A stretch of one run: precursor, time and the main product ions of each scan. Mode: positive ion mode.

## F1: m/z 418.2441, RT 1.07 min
S, above 20% of base peak:
401.1998, 402.2549
M, 5-20%:
123.0701, 289.2388, 321.1797, 331.2140, 345.3154, 359.1669, 361.1146, 363.1534, 373.1804, 383.3633, 384.1576, 391.2525

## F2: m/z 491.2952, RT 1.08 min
S, above 20% of base peak:
111.0828, 113.0897, 123.0643, 157.0760, 362.3026, 432.4659, 457.1696, 473.2979, 474.3319, 475.2527
M, 5-20%:
215.1709, 248.2359, 425.2250, 429.3810

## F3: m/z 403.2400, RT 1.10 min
S, above 20% of base peak:
385.2701, 386.2605
M, 5-20%:
271.2177, 283.1783, 305.1697, 326.2513, 329.1586, 343.3357, 345.2250, 357.3451, 358.2351, 367.3261, 368.1506, 384.4637

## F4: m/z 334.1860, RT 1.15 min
S, above 20% of base peak:
97.1332, 99.1310, 101.0736, 111.1368, 113.1059, 157.0681, 167.1137, 169.2110, 171.2129, 316.2043, 317.1942
M, 5-20%:
109.0805, 115.1016, 149.1604

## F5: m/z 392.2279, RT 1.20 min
S, above 20% of base peak:
113.0958, 157.1404, 357.2741, 374.3627, 375.2243
M, 5-20%:
97.0850, 101.0940, 109.0909, 111.1376, 115.0521, 123.1608, 141.0941, 329.2418, 332.2019

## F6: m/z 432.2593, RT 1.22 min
S, above 20% of base peak:
415.1926, 416.3304
M, 5-20%:
99.1272, 113.0982, 303.2402, 313.2968, 319.2751, 321.0329, 335.1906, 345.3225, 373.3164, 375.3656, 397.4309, 398.2721

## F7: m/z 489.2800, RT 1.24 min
S, above 20% of base peak:
359.2785, 471.2177, 472.2512, 480.8114
M, 5-20%:
369.2993, 385.2175, 401.3512, 415.2940, 429.3495, 431.3955, 443.4707, 445.1010, 453.3191, 454.2827

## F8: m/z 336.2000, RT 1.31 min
S, above 20% of base peak:
115.1423, 318.3352, 319.2691
M, 5-20%:
99.1044, 101.1312, 123.1515, 131.1249, 189.0984, 206.2075, 222.2179, 278.2388, 291.2472, 294.2611, 301.2257

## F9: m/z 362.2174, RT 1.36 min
S, above 20% of base peak:
99.1113, 344.2935, 345.2225
M, 5-20%:
97.0938, 101.1331, 111.0983, 113.0854, 115.1101, 123.1278, 141.1676, 157.0443, 232.1529, 299.1835, 327.2161

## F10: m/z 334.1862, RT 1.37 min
S, above 20% of base peak:
97.1359, 101.0422, 109.0784, 111.0484, 113.1515, 115.1033, 169.1978, 171.1013, 204.2615, 299.2763, 316.2216, 317.1470
M, 5-20%:
157.1662, 166.9519

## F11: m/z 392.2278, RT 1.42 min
S, above 20% of base peak:
99.0564, 113.1492, 157.0457, 357.2712, 374.2553, 375.2269
M, 5-20%:
109.0981, 111.0352, 115.0533, 123.1651, 127.1252, 171.1293, 329.2794, 341.2279

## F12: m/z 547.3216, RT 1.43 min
S, above 20% of base peak:
417.3102, 449.1750, 459.3130, 487.2655, 529.3088, 530.3922
M, 5-20%:
357.1840, 427.3162, 473.4197, 489.3549, 501.4192, 511.5877, 512.3436, 538.8960

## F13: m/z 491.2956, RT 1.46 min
S, above 20% of base peak:
111.1078, 113.0226, 123.0385, 157.0101, 362.2998, 432.3719, 457.3314, 473.3496, 474.3951, 475.2269
M, 5-20%:
131.0476, 248.2268, 403.3754, 425.2899

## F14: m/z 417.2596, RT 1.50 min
S, above 20% of base peak:
383.1750, 401.2012
M, 5-20%:
97.1053, 99.0633, 111.0793, 113.0041, 123.0623, 156.9848, 288.2622, 341.1791, 355.2860, 373.2409, 400.3960
W, below 5%:
358.3198

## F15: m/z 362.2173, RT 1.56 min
S, above 20% of base peak:
99.0447, 344.1786, 345.1734
M, 5-20%:
97.1321, 101.1162, 113.1108, 115.1329, 123.1610, 139.1103, 157.0852, 181.1333, 232.1444, 271.1857, 327.1447

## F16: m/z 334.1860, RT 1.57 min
S, above 20% of base peak:
101.0399, 157.0749, 167.1561, 171.1243, 316.2845, 317.1702
M, 5-20%:
99.1306, 109.1456, 111.1347, 113.1153, 149.1520, 153.1747, 169.1004, 299.2637

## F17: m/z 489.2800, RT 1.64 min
S, above 20% of base peak:
471.2542, 472.3102, 480.7826
M, 5-20%:
283.1867, 359.1796, 369.1629, 391.2674, 401.3195, 415.2791, 429.3872, 431.3754, 444.2789, 445.3198, 454.3062

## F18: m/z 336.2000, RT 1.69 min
S, above 20% of base peak:
318.1705, 319.3007
M, 5-20%:
99.0462, 115.1100, 121.0673, 123.1185, 137.1521, 173.0598, 204.1771, 222.2171, 276.1131, 278.1512, 290.3544, 301.2442

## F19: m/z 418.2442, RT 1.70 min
S, above 20% of base peak:
97.0651, 102.0366, 109.1017, 113.0595, 123.0805, 257.9758, 264.2316, 267.8318, 270.2928, 359.1569, 359.1710, 363.1302, 395.2414, 401.9997

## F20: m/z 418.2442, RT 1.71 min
S, above 20% of base peak:
383.3336, 401.2812, 402.3564
M, 5-20%:
123.1565, 299.2107, 319.2903, 331.3150, 345.2224, 359.2574, 361.2927, 373.2555, 375.2616, 377.3659, 384.3261

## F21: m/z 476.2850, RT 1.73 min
S, above 20% of base peak:
458.5429, 459.2896, 460.2958
M, 5-20%:
113.0161, 347.1268, 357.1670, 389.1983, 417.2696, 419.1510, 431.2929, 433.0542, 441.3198, 442.2995, 476.2917

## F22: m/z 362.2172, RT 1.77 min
S, above 20% of base peak:
344.4146, 345.1870
M, 5-20%:
97.1342, 99.1198, 113.1204, 115.1255, 123.0485, 157.1255, 181.0931, 232.2033, 327.2375
W, below 5%:
109.1341, 271.2568

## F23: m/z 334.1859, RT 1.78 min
S, above 20% of base peak:
97.0985, 113.1394, 171.1605, 316.2403, 317.1804
M, 5-20%:
109.0467, 111.1469, 115.0587, 143.1700, 149.1787, 157.1266, 167.1132, 242.9702, 299.2149

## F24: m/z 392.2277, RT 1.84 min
S, above 20% of base peak:
99.0289, 113.0284, 157.1543, 357.1532, 374.2898, 375.2520
M, 5-20%:
97.0914, 111.0280, 115.0956, 125.0433, 262.1800, 329.2621, 341.2573, 356.1656

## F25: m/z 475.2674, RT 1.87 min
S, above 20% of base peak:
459.2188
M, 5-20%:
113.0371, 123.0082, 157.1331, 169.0663, 181.1379, 215.1700, 346.2723, 399.1967, 416.2460, 441.2880, 458.2657
W, below 5%:
111.0566, 457.1842

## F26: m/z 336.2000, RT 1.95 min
S, above 20% of base peak:
318.2060, 319.1540
M, 5-20%:
99.0891, 115.1218, 131.0858, 164.1299, 222.2115, 276.1487, 278.2539, 290.3573, 300.3308, 301.1273, 308.2360
W, below 5%:
285.0812

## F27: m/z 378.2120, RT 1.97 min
S, above 20% of base peak:
97.0893, 99.1191, 101.0902, 111.0937, 115.0519, 123.0733, 141.1480, 157.1581, 248.2227, 343.0969, 360.3419, 361.2286
M, 5-20%:
137.1706, 315.2544

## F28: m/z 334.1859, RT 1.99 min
S, above 20% of base peak:
115.1574, 157.1197, 169.1638, 171.1742, 316.2630, 317.1760
M, 5-20%:
111.1459, 113.0647, 123.1366, 149.0774, 155.1394, 167.1954, 204.1664, 299.2757

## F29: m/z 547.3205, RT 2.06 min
S, above 20% of base peak:
417.3056, 449.0581, 487.3241, 512.3951, 529.3727, 530.2881
M, 5-20%:
361.1523, 427.1743, 459.3207, 471.3141, 473.0712, 489.3756, 515.3749, 528.6163

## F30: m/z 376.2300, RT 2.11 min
S, above 20% of base peak:
99.0405, 157.0998, 341.2420, 358.1315, 359.1883
M, 5-20%:
109.1120, 111.1451, 113.1344, 123.0987, 141.1143, 169.1259, 171.1797, 299.2145, 313.1909

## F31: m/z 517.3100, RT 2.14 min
S, above 20% of base peak:
387.1344, 397.2004, 419.0722, 482.3614, 499.3063, 500.3068
M, 5-20%:
255.1541, 327.0984, 429.2550, 440.3318, 441.4203, 457.4060, 459.3369, 481.4593

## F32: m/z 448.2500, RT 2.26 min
S, above 20% of base peak:
169.0514, 318.2006, 413.2006, 430.2825, 431.2136
M, 5-20%:
97.0331, 98.9990, 109.0261, 113.0301, 115.1154, 123.0328, 157.1107, 371.2590, 429.3491

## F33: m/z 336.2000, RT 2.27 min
S, above 20% of base peak:
318.2363, 319.2851
M, 5-20%:
97.0628, 101.1210, 123.1462, 131.0741, 164.1547, 222.2719, 278.2256, 300.2155, 301.2983
W, below 5%:
115.1469, 204.2544, 218.1648

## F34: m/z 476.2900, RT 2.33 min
S, above 20% of base peak:
458.2886, 459.2961
M, 5-20%:
346.3052, 441.2294, 457.3358
W, below 5%:
123.1067

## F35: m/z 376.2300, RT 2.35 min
S, above 20% of base peak:
99.0342, 157.0453, 341.0689, 358.3111, 359.1572
M, 5-20%:
97.0663, 101.1245, 108.9914, 111.1065, 113.0505, 123.0553, 141.0751, 169.1759, 171.0504

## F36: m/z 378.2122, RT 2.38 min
S, above 20% of base peak:
95.1080, 97.0404, 99.0290, 100.9330, 111.0742, 113.0674, 115.1309, 123.1025, 141.1655, 157.0399, 248.1701, 360.3224, 361.2726
M, 5-20%:
155.1715

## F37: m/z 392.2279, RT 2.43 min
S, above 20% of base peak:
320.2621, 337.0589, 348.2841, 374.2810, 375.1734
M, 5-20%:
97.0849, 113.1238, 157.1300, 357.2303, 373.2688
W, below 5%:
111.1506, 115.1015, 341.3516, 346.3688

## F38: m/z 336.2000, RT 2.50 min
S, above 20% of base peak:
318.2133, 319.1658
M, 5-20%:
97.1337, 99.1382, 115.1463, 137.1800, 157.0283, 204.1965, 217.2679, 222.2437, 248.2102, 276.2623, 290.2850, 300.2358

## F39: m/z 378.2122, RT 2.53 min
S, above 20% of base peak:
97.0615, 99.0362, 101.0774, 111.0767, 113.1138, 115.1343, 123.1064, 157.1093, 248.1655, 304.2411, 318.3359, 343.2291, 360.2659, 361.2330

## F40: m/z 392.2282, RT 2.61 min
S, above 20% of base peak:
320.2866, 348.2316, 374.2489, 375.2117
M, 5-20%:
97.1189, 99.0883, 113.1180, 122.9739, 157.1302, 262.1915, 332.2941, 337.1566, 357.1951, 384.2684

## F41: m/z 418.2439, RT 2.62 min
S, above 20% of base peak:
97.9773, 130.0868, 164.9312, 188.1453, 193.0833, 199.1449, 233.8363, 269.8688, 315.1454, 359.1429, 361.1651, 401.2260, 401.2960

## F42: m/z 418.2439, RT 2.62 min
S, above 20% of base peak:
199.1320, 359.2258, 401.2770, 402.2907
M, 5-20%:
235.0372, 289.1942, 291.1679, 305.3103, 319.1840, 361.1721, 373.3213, 383.3214, 384.3340, 389.2792

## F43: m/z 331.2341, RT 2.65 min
S, above 20% of base peak:
185.1270, 199.1147
M, 5-20%:
187.1217, 256.1634

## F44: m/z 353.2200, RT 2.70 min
S, above 20% of base peak:
321.2344, 335.1620
M, 5-20%:
123.1341, 169.0982, 207.1833, 209.1571, 223.0840, 239.1529, 253.1361, 265.1463, 279.2270, 293.2624, 295.2018, 309.2726

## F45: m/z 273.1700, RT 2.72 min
S, above 20% of base peak:
173.1154, 185.1159, 215.1338, 241.1410, 255.1132, 256.2007, 273.1706
M, 5-20%:
155.1281, 159.1399, 191.0493, 213.1331, 227.1911, 229.1152, 231.1575

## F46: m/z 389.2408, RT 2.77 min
S, above 20% of base peak:
288.2017
M, 5-20%:
185.1337, 199.1583, 243.1380, 314.2477, 357.2592

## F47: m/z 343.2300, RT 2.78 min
S, above 20% of base peak:
116.0708, 199.1449, 201.1603, 343.2346
W, below 5%:
197.1293

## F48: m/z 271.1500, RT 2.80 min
S, above 20% of base peak:
171.0730, 197.1039, 225.1421, 253.1161
M, 5-20%:
123.1363, 137.0565, 139.1680, 181.1363, 183.1398, 189.0731, 211.1368, 235.2725, 239.2158, 243.2438

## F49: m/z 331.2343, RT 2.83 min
S, above 20% of base peak:
185.1374, 199.1157
M, 5-20%:
187.1247, 256.2014

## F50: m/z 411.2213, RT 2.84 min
S, above 20% of base peak:
223.1391, 281.1824, 323.1900, 329.1426, 351.2276, 393.3167
M, 5-20%:
100.1220, 123.0494, 295.2073, 297.2297, 311.1945, 353.2041, 365.3638, 375.2986

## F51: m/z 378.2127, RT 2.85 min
S, above 20% of base peak:
97.0592, 99.1235, 111.1361, 115.0933, 157.0522, 187.1610, 248.0685, 289.2437, 313.2739, 343.2879, 345.3031, 346.3950, 360.2740, 361.2148

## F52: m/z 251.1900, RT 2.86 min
S, above 20% of base peak:
58.9567, 117.0562, 175.1214, 233.1286
M, 5-20%:
123.1186, 135.0855, 193.1158
W, below 5%:
209.1540

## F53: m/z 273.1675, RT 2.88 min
S, above 20% of base peak:
185.2047, 255.1650
M, 5-20%:
141.1169, 215.1326
W, below 5%:
256.1581

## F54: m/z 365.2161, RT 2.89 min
S, above 20% of base peak:
251.1142, 265.1359, 277.0750, 305.1501, 307.1633, 333.2250, 347.2128
M, 5-20%:
179.0844, 193.0909, 235.0828, 252.2008, 264.1917, 319.2079, 329.2915

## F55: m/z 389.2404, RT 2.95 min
S, above 20% of base peak:
199.1581, 288.2234
M, 5-20%:
185.1596, 243.1389, 314.1856, 357.2405, 371.2386, 372.2251

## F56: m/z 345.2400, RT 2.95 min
S, above 20% of base peak:
116.0708, 117.0740, 201.1603, 202.1638, 203.1661, 345.2408
M, 5-20%:
118.0749

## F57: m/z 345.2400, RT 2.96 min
S, above 20% of base peak:
201.1978, 202.1913, 203.1803

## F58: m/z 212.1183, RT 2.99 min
S, above 20% of base peak:
153.1821, 194.1321, 195.1658
M, 5-20%:
119.0663, 138.1397, 139.1737, 154.1286, 169.1041, 180.0229, 183.1774, 193.2389
W, below 5%:
169.9223

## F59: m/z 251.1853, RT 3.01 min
S, above 20% of base peak:
58.8980, 117.0763, 175.1326, 193.1354, 209.1487, 233.1679
M, 5-20%:
123.0612, 135.1656, 187.2220, 191.1751, 205.2398, 215.1584
W, below 5%:
163.1100, 195.1941

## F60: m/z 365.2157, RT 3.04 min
S, above 20% of base peak:
305.2865, 347.3572
M, 5-20%:
123.0764, 193.1647, 207.2123, 223.2206, 251.1527, 265.2137, 277.2013, 303.2899, 307.2786, 319.2894, 329.3574, 333.1524

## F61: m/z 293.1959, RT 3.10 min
S, above 20% of base peak:
101.0338, 275.1601
M, 5-20%:
159.0970, 217.1229, 233.1035, 235.1947, 257.2451

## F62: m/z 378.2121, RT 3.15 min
S, above 20% of base peak:
99.0345, 101.1012, 111.1484, 113.1197, 115.1132, 123.1063, 141.1308, 142.1443, 157.0209, 248.1336, 343.2324, 360.3705, 361.2510
M, 5-20%:
315.2611

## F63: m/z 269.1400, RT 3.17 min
S, above 20% of base peak:
251.1992
M, 5-20%:
109.0764, 123.0937, 127.1293, 137.1116, 163.1543, 169.1932, 181.1154, 191.2001, 195.1994, 209.1836, 211.2495, 223.2202, 237.1433

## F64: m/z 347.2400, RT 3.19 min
S, above 20% of base peak:
229.1573, 247.1491
M, 5-20%:
147.0641, 211.1341, 329.2814
W, below 5%:
330.1983

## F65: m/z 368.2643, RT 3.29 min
S, above 20% of base peak:
101.0598
M, 5-20%:
123.0420, 164.9314, 210.0840, 273.2611, 308.1571, 313.2205, 333.1331, 350.2369
W, below 5%:
151.1459

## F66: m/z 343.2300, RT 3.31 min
S, above 20% of base peak:
116.0707, 199.1447, 201.1602, 343.2345

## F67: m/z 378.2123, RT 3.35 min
S, above 20% of base peak:
96.9783, 99.0872, 101.1213, 113.0789, 115.0949, 123.0799, 141.0900, 157.1565, 248.1445, 343.2393, 360.3844, 361.2594
M, 5-20%:
171.1570, 290.3388

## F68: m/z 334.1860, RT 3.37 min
S, above 20% of base peak:
101.1159, 169.1765, 171.1643, 299.2329, 316.2552, 317.1536
M, 5-20%:
99.0864, 113.1108, 115.0754, 123.0615, 149.1712, 157.0924, 167.1478, 274.2919

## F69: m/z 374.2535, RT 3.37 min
S, above 20% of base peak:
113.0599, 146.1180, 374.2544

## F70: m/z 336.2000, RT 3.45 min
S, above 20% of base peak:
318.2109
M, 5-20%:
97.0624, 101.1253, 179.0789, 222.1912, 248.2837, 276.2280, 278.2650, 285.2438, 290.2745, 300.3513, 308.3819, 319.1578, 319.8066

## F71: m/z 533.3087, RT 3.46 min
S, above 20% of base peak:
403.2610, 473.2593, 475.3044, 489.0573, 498.4090, 515.3768, 516.4332, 524.8380
M, 5-20%:
435.1952, 445.3950, 457.3960, 497.4838, 514.5120, 527.6234

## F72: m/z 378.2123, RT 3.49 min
S, above 20% of base peak:
97.0973, 99.0501, 101.1301, 111.1370, 113.1058, 115.0486, 123.1211, 155.1762, 157.1107, 248.2395, 343.1950, 360.2267, 361.1972
M, 5-20%:
85.0723

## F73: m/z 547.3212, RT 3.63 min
S, above 20% of base peak:
417.3903, 487.3185, 489.3009, 512.4338, 529.3529, 530.3485
M, 5-20%:
311.2879, 341.3389, 361.3871, 449.2769, 471.3999, 503.4864, 511.6590, 528.3515

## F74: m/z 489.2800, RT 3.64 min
S, above 20% of base peak:
359.2895, 471.3096, 472.3261, 480.7911
M, 5-20%:
255.1508, 287.1895, 361.1528, 391.1550, 401.3573, 427.4115, 429.2905, 431.2999, 453.6747, 454.4145

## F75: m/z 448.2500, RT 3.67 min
S, above 20% of base peak:
169.0720, 318.1190, 413.2313, 430.3804, 431.2627
M, 5-20%:
111.1210, 113.0427, 115.0590, 123.0305, 157.1281, 204.1824, 371.2819, 385.2771, 429.4258

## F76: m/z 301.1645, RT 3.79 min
S, above 20% of base peak:
240.2977, 241.1962, 255.2780, 283.1561, 284.1762
M, 5-20%:
153.1735, 163.1028, 191.2197, 213.0730, 227.2103, 237.2665, 259.2561, 265.1236, 273.3098

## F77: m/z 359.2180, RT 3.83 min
S, above 20% of base peak:
313.2636, 341.2079, 342.2911
M, 5-20%:
123.0411, 191.1492, 203.0490, 235.2132, 271.1974, 295.2422, 299.1733, 301.2788, 317.1906, 323.1902, 331.2167

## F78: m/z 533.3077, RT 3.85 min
S, above 20% of base peak:
403.2940, 473.3255, 515.2204, 516.2684, 524.7802
M, 5-20%:
347.2585, 413.2352, 435.1263, 445.3301, 457.3029, 475.3120, 497.4079, 498.2987, 521.7524

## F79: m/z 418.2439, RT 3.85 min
S, above 20% of base peak:
99.0440, 109.1008, 111.0783, 113.0590, 123.0803, 133.9732, 161.0945, 198.1046, 227.2126, 359.1887, 401.2313, 401.2933

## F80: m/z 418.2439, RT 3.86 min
S, above 20% of base peak:
383.3695, 401.2623, 402.2920
M, 5-20%:
191.2265, 193.2048, 289.1824, 319.2000, 321.1376, 331.1599, 345.0342, 359.2587, 363.1425, 373.3690, 384.3150

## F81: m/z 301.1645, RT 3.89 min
S, above 20% of base peak:
255.2472, 283.2529, 284.2630
M, 5-20%:
97.0351, 173.1340, 179.1399, 181.2178, 189.2154, 195.1832, 213.2305, 227.1527, 241.2728, 259.2784, 265.0629

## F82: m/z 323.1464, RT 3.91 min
S, above 20% of base peak:
263.1605, 305.2478
M, 5-20%:
123.0539, 137.0948, 179.2125, 207.1423, 209.1155, 223.2040, 235.2001, 265.2199, 277.1908, 281.1606, 287.2339, 304.2830

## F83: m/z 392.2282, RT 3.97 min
S, above 20% of base peak:
97.0773, 99.1360, 113.0719, 157.0407, 357.1326, 374.2762, 375.1661
M, 5-20%:
111.1119, 115.0770, 123.0517, 127.0500, 169.0753, 262.1525, 373.3989

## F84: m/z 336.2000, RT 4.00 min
S, above 20% of base peak:
318.2064, 319.1255
M, 5-20%:
99.0962, 101.1316, 109.1264, 123.1198, 131.1112, 164.1319, 192.1290, 218.1797, 222.2010, 269.2732, 276.0681, 290.2734

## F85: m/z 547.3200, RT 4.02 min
S, above 20% of base peak:
417.2601, 487.2712, 512.3495, 529.2459, 530.2725, 547.3259
M, 5-20%:
311.1965, 377.2037, 427.2558, 449.2065, 489.3426, 503.2939, 511.5670, 515.2742

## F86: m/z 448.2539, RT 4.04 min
S, above 20% of base peak:
169.1307, 318.1931, 413.1954, 430.4391, 431.2831
M, 5-20%:
99.0625, 111.0843, 113.0585, 115.1167, 141.1748, 157.1409, 204.2448, 371.2987, 429.4315

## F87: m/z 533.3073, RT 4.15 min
S, above 20% of base peak:
403.2129, 473.3646, 498.3889, 515.3824, 516.3147, 524.8675
M, 5-20%:
254.9582, 343.2383, 413.2639, 445.2164, 475.2836, 489.3110, 497.4983, 514.4827

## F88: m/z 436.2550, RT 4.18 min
S, above 20% of base peak:
97.1219, 99.1079, 113.0985, 115.0283, 157.1424, 306.2061, 401.3041, 417.3802, 418.3528, 419.2463
M, 5-20%:
141.0248, 376.2144, 378.3506, 380.2226

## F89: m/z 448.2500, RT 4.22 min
S, above 20% of base peak:
99.1035, 115.1115, 157.1151, 169.0663, 318.1711, 392.1671, 413.2387, 430.3439, 431.2364
M, 5-20%:
97.0555, 113.0156, 123.1551, 141.1151, 429.5149

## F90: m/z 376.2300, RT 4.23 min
S, above 20% of base peak:
99.0423, 157.1191, 341.2715, 358.3440, 359.2096
M, 5-20%:
97.0961, 111.1402, 113.0638, 123.0362, 125.0109, 140.9374, 169.1002, 299.2567, 357.4304

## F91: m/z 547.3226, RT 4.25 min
S, above 20% of base peak:
417.2341, 511.3365, 512.2826, 529.3885, 530.3350
M, 5-20%:
311.3217, 449.2812, 459.3419, 485.4482, 487.3900, 489.4060, 501.4508, 515.2814, 528.6956

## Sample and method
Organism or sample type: Homo sapiens
Acquired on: LTQ Orbitrap Velos
This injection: method: lipidomics LC-MS/MS positive mode, LTQ Orbitrap Velos; material: hepatocarcinoma cell line cells; treatment: Ebola virus infection; extract: chloroform/methanol lipid phase (MPLEx); time: 72 h
Title: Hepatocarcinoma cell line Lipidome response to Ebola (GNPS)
